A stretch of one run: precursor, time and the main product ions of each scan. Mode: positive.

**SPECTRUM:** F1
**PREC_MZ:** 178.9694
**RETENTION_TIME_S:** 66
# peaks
97.9881 | 8
98.9922 | 19
99.9876 | 7
101.0023 | 100
101.9229 | 7
102.0039 | 14
107.0025 | 21
107.9959 | 16
108.9974 | 17
116.0040 | 9
117.0011 | 23
118.0046 | 10
121.9733 | 11
126.0088 | 8
131.9944 | 7
134.9549 | 8
135.9419 | 8
138.0006 | 9
140.0077 | 23
146.9996 | 15
147.9945 | 11
162.9696 | 29
//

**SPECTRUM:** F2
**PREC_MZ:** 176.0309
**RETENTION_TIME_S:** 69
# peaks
67.0110 | 7
84.0580 | 7
97.9937 | 100
98.9911 | 18
99.9851 | 7
101.0019 | 34
106.9994 | 65
108.0012 | 23
108.9983 | 8
116.0036 | 92
117.0032 | 12
125.0075 | 20
134.9552 | 8
137.0013 | 57
139.0495 | 8
145.1428 | 8
146.0060 | 76
147.0042 | 21
158.0013 | 7
158.1189 | 8
161.9273 | 7
174.0861 | 8
//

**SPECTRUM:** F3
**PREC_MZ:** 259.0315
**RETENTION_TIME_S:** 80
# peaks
101.9347 | 7
102.9114 | 7
116.9686 | 8
118.9250 | 7
118.9417 | 7
133.9329 | 9
134.9555 | 60
135.9577 | 10
136.8990 | 7
136.9372 | 9
150.9534 | 9
151.9203 | 10
152.9718 | 10
162.9743 | 7
175.1455 | 7
178.9454 | 100
179.9498 | 13
180.9409 | 23
182.9422 | 12
187.9866 | 9
189.1643 | 7
196.9543 | 21
//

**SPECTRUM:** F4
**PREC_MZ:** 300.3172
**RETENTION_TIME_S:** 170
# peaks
140.1432 | 100
146.9978 | 44
162.9738 | 83
163.0213 | 45
181.0524 | 47
199.1492 | 54
219.0934 | 39
219.9661 | 45
220.0989 | 45
221.0268 | 40
221.1215 | 48
222.0090 | 66
235.1640 | 73
239.1299 | 53
239.2330 | 53
240.9820 | 80
255.0772 | 44
257.2458 | 40
261.1769 | 58
263.1357 | 45
263.7267 | 56
275.2142 | 62
//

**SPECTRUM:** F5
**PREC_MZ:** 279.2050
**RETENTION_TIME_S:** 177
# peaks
105.0694 | 11
119.0843 | 5
122.1039 | 10
130.0489 | 6
144.0198 | 7
158.0810 | 7
179.9760 | 5
180.9764 | 5
189.1400 | 10
190.1228 | 48
191.1237 | 13
200.1033 | 6
200.9966 | 6
202.0672 | 5
215.1477 | 5
221.9519 | 5
222.0023 | 5
233.1286 | 100
234.1312 | 21
239.8856 | 5
249.0948 | 5
277.1485 | 6
//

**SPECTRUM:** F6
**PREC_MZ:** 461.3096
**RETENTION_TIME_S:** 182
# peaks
131.0989 | 97
165.0562 | 85
176.0233 | 81
196.0987 | 86
212.9126 | 67
220.0915 | 79
229.1353 | 66
285.0471 | 67
302.8848 | 66
305.8773 | 74
326.0931 | 67
336.2282 | 81
337.2287 | 81
352.1529 | 74
356.8811 | 98
383.8513 | 91
387.0156 | 83
422.9954 | 90
424.1749 | 100
446.6863 | 74
458.3264 | 83
459.1618 | 72
//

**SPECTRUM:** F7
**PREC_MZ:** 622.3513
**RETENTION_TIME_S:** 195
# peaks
140.1064 | 88
163.1216 | 44
168.1019 | 100
171.1082 | 41
228.0008 | 62
251.1396 | 82
280.1635 | 56
293.0071 | 43
302.0129 | 42
334.1732 | 85
419.2756 | 50
436.2468 | 49
448.2673 | 52
465.2656 | 60
466.2791 | 51
479.8131 | 59
493.7827 | 75
494.7780 | 48
519.2899 | 52
576.7907 | 41
611.3011 | 43
614.2477 | 61
//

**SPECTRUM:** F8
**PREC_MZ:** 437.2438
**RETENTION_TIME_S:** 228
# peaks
111.0773 | 74
135.0017 | 78
158.9462 | 73
226.9562 | 84
257.0613 | 71
261.0711 | 80
285.0256 | 74
303.1274 | 100
313.1574 | 73
315.9101 | 88
317.8902 | 86
320.9023 | 94
336.7672 | 82
356.1923 | 82
359.0748 | 96
362.0711 | 69
378.9226 | 80
414.1116 | 74
434.2904 | 82
435.2986 | 80
//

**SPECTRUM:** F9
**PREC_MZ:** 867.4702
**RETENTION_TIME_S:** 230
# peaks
132.9886 | 8
226.9579 | 6
341.2518 | 6
342.9485 | 6
437.2008 | 19
453.1675 | 100
454.1703 | 30
455.1668 | 36
456.1661 | 7
489.9865 | 7
516.8523 | 6
728.1810 | 6
729.1371 | 7
749.7578 | 6
760.1788 | 7
763.2158 | 7
781.3032 | 7
793.8735 | 9
799.6363 | 7
814.2707 | 6
827.9495 | 6
867.4824 | 6
//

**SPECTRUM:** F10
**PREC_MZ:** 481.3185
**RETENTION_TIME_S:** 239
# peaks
122.1076 | 30
129.9975 | 32
147.0267 | 39
149.1357 | 34
163.0417 | 33
191.1857 | 43
192.1857 | 38
209.1846 | 62
214.2581 | 32
234.9244 | 33
275.1195 | 36
276.9378 | 35
283.2117 | 35
301.2387 | 100
302.2403 | 28
310.3579 | 30
321.9197 | 32
368.8774 | 30
401.2839 | 35
408.3060 | 29
437.1740 | 36
440.0286 | 31
//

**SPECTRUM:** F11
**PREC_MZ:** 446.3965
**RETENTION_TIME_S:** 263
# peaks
136.9168 | 27
149.0271 | 33
162.9688 | 26
167.0842 | 24
173.1494 | 22
203.9188 | 24
229.2116 | 24
236.1468 | 100
237.1517 | 37
242.9315 | 24
253.1031 | 25
278.8963 | 23
325.1998 | 24
326.2341 | 25
384.3440 | 26
398.6632 | 28
399.1878 | 48
406.2919 | 22
406.8656 | 25
428.3310 | 33
429.2613 | 25
431.3044 | 23
//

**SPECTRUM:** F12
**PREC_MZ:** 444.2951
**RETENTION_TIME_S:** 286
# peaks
93.0726 | 8
129.0509 | 15
129.0791 | 11
139.1112 | 8
153.0997 | 7
156.1392 | 10
157.0419 | 7
157.0969 | 7
157.1418 | 9
189.0647 | 12
203.1077 | 9
212.1579 | 7
271.1101 | 22
273.1122 | 8
274.1128 | 9
290.1324 | 7
367.8722 | 9
423.2689 | 8
426.2398 | 100
427.2464 | 30
428.2348 | 33
442.3087 | 7
//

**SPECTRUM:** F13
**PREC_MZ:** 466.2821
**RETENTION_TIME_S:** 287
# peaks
105.0696 | 11
143.0999 | 14
156.9847 | 10
163.1066 | 11
164.9211 | 11
234.1453 | 100
234.9203 | 11
281.2551 | 10
302.8970 | 10
309.9330 | 13
311.9119 | 13
335.2133 | 10
362.9047 | 12
375.8574 | 13
381.2699 | 11
383.2112 | 12
385.2292 | 11
387.2456 | 11
421.1510 | 12
422.9527 | 10
430.2695 | 13
459.2125 | 10
//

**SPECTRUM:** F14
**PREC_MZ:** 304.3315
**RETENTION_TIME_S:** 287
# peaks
160.1367 | 59
182.9817 | 100
197.1234 | 75
198.1668 | 81
212.2310 | 65
213.2417 | 79
217.0271 | 73
285.2672 | 65
286.0576 | 70
//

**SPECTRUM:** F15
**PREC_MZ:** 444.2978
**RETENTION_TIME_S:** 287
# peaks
91.0545 | 8
129.0498 | 8
133.0978 | 12
147.0211 | 13
149.0195 | 9
157.0400 | 11
158.1129 | 9
163.1143 | 7
175.1104 | 11
189.0692 | 12
210.1842 | 9
211.0871 | 7
217.0699 | 7
239.0805 | 22
271.1068 | 17
273.1105 | 12
274.1044 | 12
288.1367 | 10
304.9889 | 8
426.2407 | 100
427.2419 | 34
428.2372 | 32
//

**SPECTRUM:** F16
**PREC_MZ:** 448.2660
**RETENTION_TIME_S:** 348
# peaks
173.0781 | 75
216.9204 | 67
220.9334 | 70
230.9710 | 78
256.2117 | 68
267.1653 | 100
287.2019 | 60
290.8996 | 62
293.0927 | 68
312.1323 | 70
315.1772 | 67
323.2366 | 80
374.2534 | 75
378.7747 | 60
393.2117 | 92
393.3380 | 83
399.0375 | 95
408.2081 | 85
412.2586 | 62
428.3557 | 73
430.2068 | 68
430.9129 | 78
//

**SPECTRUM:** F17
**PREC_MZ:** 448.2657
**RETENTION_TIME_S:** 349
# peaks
128.9512 | 69
176.1202 | 73
206.0407 | 58
249.0795 | 52
287.2152 | 72
306.0103 | 52
314.8768 | 67
329.1556 | 82
355.9885 | 70
365.1414 | 37
369.8164 | 55
371.1607 | 57
379.7162 | 64
388.9067 | 55
393.0459 | 52
403.4497 | 100
407.1754 | 81
409.9789 | 61
420.9908 | 54
445.2585 | 55
446.2522 | 48
//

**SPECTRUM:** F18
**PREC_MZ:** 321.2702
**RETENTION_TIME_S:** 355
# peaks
115.1320 | 89
137.0956 | 65
140.1082 | 51
164.0804 | 51
184.9834 | 49
219.1013 | 58
226.8947 | 47
227.0536 | 54
228.0862 | 57
237.9025 | 76
241.0187 | 48
241.1021 | 62
273.1970 | 62
277.1116 | 72
285.1959 | 66
290.0046 | 54
301.1638 | 67
302.8652 | 68
303.2288 | 51
307.2443 | 52
319.1338 | 100
319.1896 | 90
//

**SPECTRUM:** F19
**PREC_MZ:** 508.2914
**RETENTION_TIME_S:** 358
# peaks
129.0419 | 24
147.0245 | 28
188.1089 | 35
189.0652 | 26
190.0709 | 30
191.0674 | 27
193.0729 | 32
260.9253 | 34
291.2191 | 24
371.0005 | 26
411.1409 | 27
421.1591 | 27
429.2560 | 60
431.0045 | 27
439.9989 | 23
448.2166 | 100
449.2214 | 31
450.2182 | 45
451.2176 | 49
465.2276 | 28
467.1739 | 32
486.9834 | 28
//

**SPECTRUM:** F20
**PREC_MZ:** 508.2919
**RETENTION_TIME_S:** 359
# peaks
111.1173 | 11
129.0456 | 12
159.0382 | 9
200.9573 | 8
210.1813 | 13
227.0867 | 9
283.0962 | 10
293.0980 | 8
322.1541 | 8
339.3350 | 8
347.1208 | 9
369.2319 | 8
401.3031 | 8
429.2458 | 10
440.9177 | 8
448.2212 | 100
449.2229 | 50
450.2225 | 39
451.2178 | 9
488.3148 | 10
501.9922 | 9
505.3461 | 10
//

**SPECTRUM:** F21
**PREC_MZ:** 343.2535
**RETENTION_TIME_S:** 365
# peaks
133.0901 | 53
183.9703 | 47
184.0783 | 48
266.1881 | 46
275.2405 | 44
281.1348 | 47
287.1387 | 47
295.9178 | 66
303.2885 | 53
325.1796 | 45
325.2232 | 47
326.2139 | 47
327.1850 | 72
327.2246 | 47
327.2642 | 100
341.1926 | 46
341.2663 | 48
//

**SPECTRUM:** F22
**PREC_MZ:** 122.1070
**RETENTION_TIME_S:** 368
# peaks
78.9300 | 46
100.9493 | 52
103.9563 | 55
106.0678 | 64
107.0741 | 100
109.0176 | 69
113.9676 | 46
120.0085 | 49
//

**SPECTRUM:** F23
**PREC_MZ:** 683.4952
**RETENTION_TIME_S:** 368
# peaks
156.9893 | 64
200.0930 | 79
238.9760 | 80
253.0855 | 88
319.1978 | 64
343.2238 | 57
362.9192 | 52
385.2252 | 73
421.1690 | 66
470.3468 | 66
480.1897 | 63
499.1495 | 64
505.1067 | 63
523.9915 | 73
528.5702 | 100
597.3354 | 88
604.4442 | 71
615.1020 | 82
663.4738 | 63
665.1253 | 68
679.4845 | 73
680.4544 | 82
//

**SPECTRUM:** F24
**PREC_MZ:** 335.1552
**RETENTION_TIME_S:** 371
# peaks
126.9915 | 100
129.9869 | 66
133.0869 | 86
151.0945 | 55
258.2687 | 46
259.2868 | 52
265.9684 | 66
286.9476 | 96
293.2004 | 56
296.1585 | 51
301.1793 | 54
333.1085 | 65
333.1448 | 49
333.2066 | 94
//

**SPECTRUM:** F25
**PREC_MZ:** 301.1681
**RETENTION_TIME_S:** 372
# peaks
71.0946 | 100
162.9718 | 87
169.0997 | 87
172.9039 | 71
197.1151 | 85
222.0098 | 98
231.1086 | 75
245.0942 | 98
257.0295 | 88
258.2464 | 71
//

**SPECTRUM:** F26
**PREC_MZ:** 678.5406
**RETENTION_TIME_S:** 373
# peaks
196.1050 | 59
227.9522 | 60
243.1190 | 62
245.0216 | 59
247.2018 | 71
279.1308 | 63
291.2358 | 100
335.1380 | 63
343.2039 | 62
363.2626 | 63
366.2040 | 85
385.1865 | 60
434.9402 | 60
460.8581 | 60
486.0948 | 68
531.3551 | 68
551.8000 | 71
607.0452 | 65
617.4242 | 60
631.7164 | 65
658.2617 | 72
662.4855 | 76
//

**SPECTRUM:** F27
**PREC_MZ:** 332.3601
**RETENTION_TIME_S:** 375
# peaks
91.0549 | 83
92.0478 | 98
140.0335 | 98
143.0686 | 81
143.8766 | 81
149.0176 | 92
186.8374 | 89
196.8998 | 77
211.9970 | 100
240.2687 | 74
257.1537 | 81
262.9221 | 91
273.1949 | 72
300.2301 | 75
303.8960 | 72
312.2010 | 66
330.1873 | 79
//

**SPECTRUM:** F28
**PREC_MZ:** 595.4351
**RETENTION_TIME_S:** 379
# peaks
133.0905 | 34
158.9651 | 30
210.1121 | 27
214.1143 | 36
229.1312 | 27
244.1220 | 28
258.2845 | 26
262.8875 | 28
282.8998 | 41
317.1196 | 100
317.1710 | 27
318.1092 | 63
318.1425 | 27
319.1195 | 31
448.8393 | 33
466.8705 | 27
514.1988 | 27
527.8612 | 28
573.8491 | 26
576.4166 | 43
592.9657 | 30
593.3316 | 28
//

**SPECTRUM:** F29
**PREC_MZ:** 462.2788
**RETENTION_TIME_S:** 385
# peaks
111.0403 | 44
157.0543 | 41
162.1042 | 72
163.0989 | 59
174.0493 | 41
177.0912 | 76
204.1102 | 44
224.0753 | 53
227.0459 | 47
250.1765 | 100
251.1836 | 48
252.1792 | 66
299.8374 | 41
341.1132 | 52
366.2079 | 42
378.9478 | 63
391.4329 | 43
415.1763 | 43
426.2649 | 65
431.2918 | 42
442.1786 | 45
451.3052 | 47
//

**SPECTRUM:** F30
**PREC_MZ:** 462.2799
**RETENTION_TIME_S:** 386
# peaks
157.0624 | 59
162.0889 | 83
163.0857 | 45
164.1043 | 33
177.0890 | 100
186.0914 | 27
194.1213 | 48
197.1292 | 23
200.0990 | 23
217.0838 | 90
239.8847 | 25
250.1788 | 97
251.1789 | 76
270.1910 | 25
372.2510 | 60
394.2317 | 53
426.2578 | 24
429.8842 | 24
430.2060 | 33
435.3848 | 23
//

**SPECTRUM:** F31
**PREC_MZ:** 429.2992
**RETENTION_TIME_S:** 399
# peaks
161.1355 | 15
209.1187 | 9
226.9595 | 15
238.8719 | 11
293.1530 | 13
307.8641 | 11
308.9019 | 13
309.2133 | 10
333.8756 | 11
369.2416 | 100
369.2993 | 15
370.2438 | 23
371.2382 | 11
374.8687 | 13
383.2057 | 11
391.2957 | 11
410.2645 | 10
411.2566 | 13
413.2484 | 12
415.2498 | 10
427.2356 | 14
427.2726 | 12
//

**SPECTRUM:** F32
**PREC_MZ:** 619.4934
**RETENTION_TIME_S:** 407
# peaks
174.1020 | 96
203.0854 | 70
216.9192 | 93
226.9622 | 89
230.2204 | 68
233.1949 | 95
248.8587 | 84
249.9177 | 84
253.0955 | 89
256.2711 | 77
261.1328 | 79
301.0795 | 71
344.9170 | 68
345.1683 | 79
347.8612 | 70
402.3308 | 100
424.8902 | 75
489.1758 | 75
541.0189 | 71
607.8259 | 73
610.1584 | 93
617.4218 | 84
//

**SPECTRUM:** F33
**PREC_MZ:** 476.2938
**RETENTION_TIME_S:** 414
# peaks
115.1134 | 69
117.0515 | 57
119.0796 | 54
146.0954 | 93
153.1068 | 57
162.0940 | 70
163.0734 | 70
189.9237 | 73
193.1098 | 63
212.9775 | 80
229.0682 | 66
247.8768 | 86
250.1791 | 100
309.1948 | 56
327.9315 | 57
341.0948 | 67
391.9724 | 59
396.2568 | 94
430.2190 | 59
439.2334 | 57
441.2709 | 59
468.4373 | 69
//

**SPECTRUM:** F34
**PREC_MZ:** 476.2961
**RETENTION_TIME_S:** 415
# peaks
133.0927 | 77
189.1016 | 57
190.9174 | 59
199.0472 | 62
209.1296 | 48
227.0905 | 66
229.0856 | 50
246.1844 | 54
250.1756 | 100
272.9448 | 82
288.1517 | 66
292.8933 | 59
333.7183 | 52
337.0308 | 67
371.2357 | 50
372.2408 | 59
394.2568 | 65
400.8502 | 50
414.8668 | 52
428.7863 | 59
473.1947 | 49
473.3448 | 84
//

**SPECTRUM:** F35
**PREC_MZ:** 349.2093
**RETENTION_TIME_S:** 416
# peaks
173.1000 | 84
194.9333 | 88
210.8973 | 75
246.0346 | 100
//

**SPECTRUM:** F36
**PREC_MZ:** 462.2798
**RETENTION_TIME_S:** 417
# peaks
115.1133 | 93
121.1010 | 81
162.0942 | 53
163.0765 | 67
174.0281 | 58
177.0900 | 64
213.0621 | 54
216.1662 | 56
233.1519 | 100
250.1914 | 64
267.1181 | 60
319.0130 | 53
327.9314 | 61
328.8184 | 54
328.9411 | 55
372.2587 | 56
377.1909 | 61
394.2328 | 85
397.0548 | 56
415.8543 | 61
426.2639 | 79
459.3255 | 55
//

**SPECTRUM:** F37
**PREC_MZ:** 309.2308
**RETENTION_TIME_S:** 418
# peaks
110.1030 | 69
158.9655 | 68
221.1511 | 100
222.1584 | 58
233.9187 | 69
238.9057 | 53
239.1488 | 56
242.0997 | 62
257.9910 | 56
265.0993 | 67
274.8755 | 51
279.1312 | 64
286.1429 | 51
307.1501 | 65
307.1980 | 53
//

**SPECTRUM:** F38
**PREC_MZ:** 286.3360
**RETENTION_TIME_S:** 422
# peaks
98.9244 | 27
144.1013 | 17
149.0106 | 20
169.9730 | 23
180.9874 | 21
186.8949 | 21
220.9326 | 17
240.9153 | 19
242.0377 | 15
253.0986 | 23
257.0617 | 22
265.9102 | 16
284.2929 | 28
284.3311 | 100
//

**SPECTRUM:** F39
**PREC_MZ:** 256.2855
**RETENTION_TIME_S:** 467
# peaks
97.0709 | 90
100.1156 | 98
102.0904 | 100
119.8585 | 59
125.0995 | 80
130.1255 | 76
133.0840 | 63
185.9360 | 85
186.1857 | 80
189.0859 | 73
215.9241 | 61
239.2074 | 59
253.9670 | 64
//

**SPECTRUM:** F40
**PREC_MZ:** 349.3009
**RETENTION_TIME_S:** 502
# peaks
90.9727 | 77
170.9529 | 57
175.1147 | 82
176.0323 | 59
212.1602 | 70
236.9174 | 69
253.9706 | 75
272.2858 | 70
288.9272 | 69
307.8542 | 59
314.2802 | 75
323.2256 | 57
327.0577 | 57
330.8725 | 100
346.3420 | 69
347.2539 | 70
347.3500 | 59
//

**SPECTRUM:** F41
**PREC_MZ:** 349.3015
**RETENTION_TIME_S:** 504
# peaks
128.9501 | 71
151.0948 | 50
273.9264 | 51
278.8888 | 46
281.9109 | 100
301.9194 | 45
303.1723 | 45
306.2464 | 48
308.1751 | 51
308.9581 | 46
326.1367 | 62
329.0359 | 66
347.1216 | 40
347.2572 | 41
//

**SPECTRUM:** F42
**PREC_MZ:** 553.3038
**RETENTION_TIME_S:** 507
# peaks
133.0999 | 65
158.9592 | 73
200.1160 | 62
226.9523 | 58
247.2071 | 66
265.9524 | 61
288.9131 | 52
319.2269 | 62
336.0133 | 55
347.8749 | 68
395.1586 | 54
419.1851 | 93
453.3540 | 73
460.2907 | 82
465.2391 | 54
483.2786 | 68
507.3911 | 54
533.2746 | 73
539.4232 | 58
550.3218 | 69
550.6094 | 69
551.3563 | 100
//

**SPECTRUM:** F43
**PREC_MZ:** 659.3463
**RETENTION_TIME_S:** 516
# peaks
115.0534 | 42
127.1145 | 36
226.9471 | 69
249.1278 | 36
286.0409 | 36
314.8360 | 33
318.8704 | 34
424.9010 | 37
440.1922 | 40
457.7525 | 36
467.2355 | 35
486.8135 | 35
520.1217 | 34
520.9570 | 34
521.1750 | 45
522.9482 | 37
525.2853 | 40
601.8093 | 40
605.6279 | 40
611.0364 | 47
626.8431 | 36
657.3600 | 100
//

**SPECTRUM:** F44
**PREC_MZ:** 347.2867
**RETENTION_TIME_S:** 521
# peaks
91.0539 | 72
145.0940 | 52
220.9347 | 60
265.1023 | 52
306.2454 | 54
323.7574 | 65
345.1468 | 100
345.2341 | 60
//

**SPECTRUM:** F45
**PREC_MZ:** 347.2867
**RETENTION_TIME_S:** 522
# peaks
123.0774 | 88
152.9465 | 86
168.0065 | 100
175.1137 | 79
213.8521 | 86
222.8641 | 89
248.8798 | 73
282.8995 | 77
295.1861 | 63
333.2929 | 64
339.3103 | 75
345.1537 | 64
345.2393 | 55
345.2669 | 73
//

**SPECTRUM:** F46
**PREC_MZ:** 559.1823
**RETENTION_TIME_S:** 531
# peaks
141.0691 | 36
220.9327 | 45
226.9511 | 100
288.9239 | 91
305.1529 | 53
327.9276 | 44
349.2014 | 44
356.9373 | 41
367.1562 | 36
375.8470 | 39
377.1404 | 37
427.0905 | 40
476.8813 | 42
488.1496 | 45
488.8093 | 39
490.5750 | 40
514.7855 | 49
552.8749 | 45
557.2862 | 45
557.3545 | 37
557.4086 | 38
//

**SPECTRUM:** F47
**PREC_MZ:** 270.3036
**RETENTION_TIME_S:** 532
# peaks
115.9624 | 100
119.0968 | 67
134.9979 | 59
140.9272 | 73
143.9504 | 60
158.9613 | 95
160.1287 | 75
168.8717 | 68
176.9725 | 73
177.1578 | 60
//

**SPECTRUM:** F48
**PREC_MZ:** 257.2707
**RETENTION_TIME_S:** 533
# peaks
101.0550 | 34
104.0778 | 33
106.0870 | 31
109.0963 | 76
111.0818 | 39
113.0937 | 40
115.0810 | 50
117.0942 | 39
121.0959 | 41
125.0966 | 34
135.1133 | 100
139.1468 | 33
140.1155 | 45
146.1237 | 48
167.1496 | 45
173.1549 | 48
185.0433 | 39
201.1853 | 46
217.8541 | 34
219.0187 | 36
219.0952 | 32
255.2007 | 36
//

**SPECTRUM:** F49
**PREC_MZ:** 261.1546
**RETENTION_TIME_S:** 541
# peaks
111.0398 | 35
258.0949 | 28
259.0869 | 100
259.1158 | 29
259.2855 | 26
//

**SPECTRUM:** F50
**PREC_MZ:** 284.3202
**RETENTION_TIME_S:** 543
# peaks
109.1027 | 90
116.1017 | 82
145.1011 | 78
208.1666 | 100
219.1722 | 84
227.1984 | 70
243.0535 | 82
244.2617 | 84
267.7459 | 100
268.3024 | 96
282.7457 | 70
//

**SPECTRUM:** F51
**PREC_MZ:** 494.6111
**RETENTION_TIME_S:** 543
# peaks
145.0627 | 44
158.9600 | 43
184.8867 | 57
185.0139 | 37
189.1618 | 39
220.9345 | 45
226.9538 | 100
233.8419 | 40
240.2695 | 43
242.2847 | 44
255.0549 | 46
288.9161 | 50
311.9546 | 43
381.2204 | 45
393.1190 | 41
423.8232 | 39
446.0651 | 48
448.4175 | 55
491.3023 | 67
491.6596 | 47
//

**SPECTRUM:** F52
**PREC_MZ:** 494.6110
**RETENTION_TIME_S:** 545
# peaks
168.0686 | 60
205.1004 | 77
226.9540 | 57
243.2957 | 78
267.1668 | 100
270.3213 | 67
276.9340 | 70
292.9717 | 97
377.1907 | 68
384.1518 | 92
384.8034 | 90
387.8463 | 80
405.2848 | 65
427.3250 | 68
428.9472 | 63
430.9169 | 65
463.2872 | 85
492.4015 | 83
//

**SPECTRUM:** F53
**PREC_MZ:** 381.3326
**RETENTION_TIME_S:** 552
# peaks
109.0997 | 100
121.0964 | 48
127.1123 | 32
157.0838 | 34
192.2034 | 38
242.9323 | 33
249.8853 | 38
270.7824 | 32
301.1405 | 33
349.2605 | 50
358.2577 | 40
365.3425 | 25
379.2010 | 93
//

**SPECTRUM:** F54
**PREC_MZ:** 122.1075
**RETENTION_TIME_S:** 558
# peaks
54.9499 | 21
92.0458 | 24
103.9619 | 24
105.0627 | 39
105.9546 | 47
106.0654 | 75
106.0850 | 25
106.8447 | 24
107.0736 | 100
107.1122 | 20
108.0793 | 26
120.0834 | 28
//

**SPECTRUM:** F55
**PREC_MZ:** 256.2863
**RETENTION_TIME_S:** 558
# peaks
115.9622 | 51
126.9485 | 43
145.0458 | 58
171.1001 | 53
192.9047 | 48
238.2554 | 100
//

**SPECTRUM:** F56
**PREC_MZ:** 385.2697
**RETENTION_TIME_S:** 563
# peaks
133.0933 | 65
201.0792 | 46
203.0706 | 44
249.1499 | 59
252.8795 | 56
287.1156 | 79
314.9703 | 51
329.2187 | 47
341.1787 | 51
350.7759 | 44
368.3351 | 50
371.2299 | 65
382.4425 | 57
383.2073 | 46
383.2784 | 44
383.3197 | 55
383.4420 | 100
//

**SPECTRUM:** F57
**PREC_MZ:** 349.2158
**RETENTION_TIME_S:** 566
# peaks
142.1274 | 82
209.1237 | 100
226.9494 | 82
281.9064 | 80
329.0453 | 93
333.2857 | 87
347.1149 | 84
//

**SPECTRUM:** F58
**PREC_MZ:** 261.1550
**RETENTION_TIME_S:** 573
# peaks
154.1670 | 54
157.0937 | 54
166.9377 | 38
170.9518 | 50
180.9519 | 42
193.0235 | 37
245.0956 | 41
259.0781 | 100
259.1482 | 49
259.2859 | 74
//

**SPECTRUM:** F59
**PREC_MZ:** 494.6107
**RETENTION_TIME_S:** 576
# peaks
129.0511 | 27
158.9648 | 23
188.1011 | 29
226.9488 | 100
226.9792 | 25
242.2813 | 21
251.0913 | 24
259.0457 | 22
270.3142 | 43
275.1019 | 23
288.9189 | 38
309.8420 | 30
362.8709 | 25
381.7990 | 23
433.4254 | 24
437.2451 | 29
456.3312 | 25
460.3400 | 31
463.2777 | 28
465.7867 | 22
491.2840 | 31
492.2945 | 49
//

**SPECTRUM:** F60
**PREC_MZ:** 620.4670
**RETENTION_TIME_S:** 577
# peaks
128.9543 | 57
158.9606 | 56
165.0896 | 64
173.0740 | 53
195.1420 | 61
227.1327 | 87
253.1521 | 78
254.1503 | 77
305.8627 | 52
359.2082 | 57
359.8798 | 57
362.9477 | 68
455.0199 | 55
456.3282 | 51
537.9167 | 62
552.8427 | 51
563.7081 | 52
576.6749 | 61
584.3170 | 52
588.7797 | 51
617.9233 | 100
618.9429 | 77
//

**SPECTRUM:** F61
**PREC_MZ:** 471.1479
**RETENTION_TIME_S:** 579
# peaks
116.0510 | 55
172.1139 | 100
173.1290 | 26
209.0119 | 30
226.9499 | 27
251.1236 | 36
259.1489 | 34
265.9523 | 28
268.9328 | 27
283.1913 | 31
288.0407 | 30
293.8924 | 40
295.0157 | 26
299.1176 | 30
329.1651 | 27
382.8896 | 28
393.1827 | 31
395.1699 | 45
405.8863 | 31
432.2965 | 27
469.2851 | 67
469.3249 | 30
//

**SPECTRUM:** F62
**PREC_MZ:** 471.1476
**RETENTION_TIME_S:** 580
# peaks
116.0511 | 68
132.9942 | 33
165.0998 | 27
172.1138 | 100
173.0792 | 25
194.9474 | 26
200.9582 | 23
210.0777 | 20
265.9644 | 59
270.9795 | 26
289.1223 | 25
290.0332 | 27
329.1722 | 20
395.1628 | 33
397.1502 | 19
398.1705 | 24
403.2327 | 20
435.2430 | 19
435.8286 | 21
469.2084 | 21
469.2855 | 92
469.3867 | 52
//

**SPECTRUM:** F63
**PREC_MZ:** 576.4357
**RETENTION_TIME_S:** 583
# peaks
149.1317 | 59
158.9626 | 67
177.1129 | 65
200.9468 | 53
227.9550 | 62
242.9265 | 53
252.9651 | 58
293.1284 | 61
331.2222 | 55
391.1097 | 53
399.2385 | 53
404.9084 | 59
439.1496 | 53
440.8610 | 62
442.8771 | 100
508.1612 | 55
537.4780 | 61
561.4564 | 59
566.4086 | 61
573.8539 | 56
573.9122 | 82
574.3912 | 74
//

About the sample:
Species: Cyanobacteria
Instrument: maXis
Preparation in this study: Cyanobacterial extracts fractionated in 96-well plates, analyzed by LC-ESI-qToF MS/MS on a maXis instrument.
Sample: method: LC-ESI-qToF MS/MS, maXis
Study: Cyanobacteria
Repository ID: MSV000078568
